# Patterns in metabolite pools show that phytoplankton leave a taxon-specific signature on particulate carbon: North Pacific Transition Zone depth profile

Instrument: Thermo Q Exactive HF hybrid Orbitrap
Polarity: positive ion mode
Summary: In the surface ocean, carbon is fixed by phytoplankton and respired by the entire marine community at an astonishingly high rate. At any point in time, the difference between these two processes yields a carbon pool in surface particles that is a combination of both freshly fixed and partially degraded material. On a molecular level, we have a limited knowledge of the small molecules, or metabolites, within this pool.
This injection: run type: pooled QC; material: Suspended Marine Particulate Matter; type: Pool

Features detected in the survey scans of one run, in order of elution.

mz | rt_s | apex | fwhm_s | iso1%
330.264 | 229 | 3.5e4 | 11 | -
135.092 | 229 | 3.1e4 | 18 | -
442.869 | 230 | 1.1e5 | 11 | -
322.847 | 230 | 9.7e4 | 8 | -
219.899 | 230 | 4.7e4 | 7 | -
244.133 | 230 | 4.2e4 | 69 | -
435.167 | 230 | 3.6e4 | 19 | -
339.920 | 230 | 3.6e4 | 25 | -
186.222 | 230 | 3.2e4 | 19 | -
230.118 | 230 | 3.2e4 | 16 | -
406.222 | 230 | 3.0e4 | 25 | -
270.279 | 230 | 3.0e4 | 10 | -
324.846 | 231 | 1.2e5 | 7 | -
444.867 | 231 | 9.1e4 | 11 | -
257.165 | 231 | 5.9e4 | 214 | -
326.844 | 231 | 5.7e4 | 6 | -
192.888 | 231 | 5.2e4 | 10 | -
456.885 | 231 | 3.9e4 | 14 | -
416.987 | 231 | 3.8e4 | 15 | -
212.895 | 231 | 3.4e4 | 65 | -
242.284 | 231 | 3.3e4 | 26 | -
211.299 | 231 | 3.3e4 | 24 | -
374.229 | 231 | 3.0e4 | 15 | -
447.161 | 231 | 3.0e4 | 19 | -
315.043 | 231 | 2.8e4 | 4 | -
239.149 | 232 | 3.7e4 | 16 | -
221.897 | 232 | 3.1e4 | 9 | -
169.108 | 232 | 3.0e4 | 8 | -
117.102 | 233 | 5.3e4 | 14 | -
356.938 | 233 | 3.7e4 | 7 | -
144.102 | 233 | 3.4e4 | 94 | -
227.212 | 234 | 3.3e4 | 47 | -
266.007 | 234 | 2.9e4 | 31 | -
311.020 | 235 | 7.0e4 | 112 | -
150.077 | 235 | 3.9e4 | 19 | -
154.061 | 235 | 3.6e4 | 20 | -
203.129 | 235 | 3.5e4 | 16 | -
183.113 | 235 | 3.5e4 | 39 | -
314.179 | 235 | 3.0e4 | 15 | -
398.374 | 235 | 2.9e4 | 24 | -
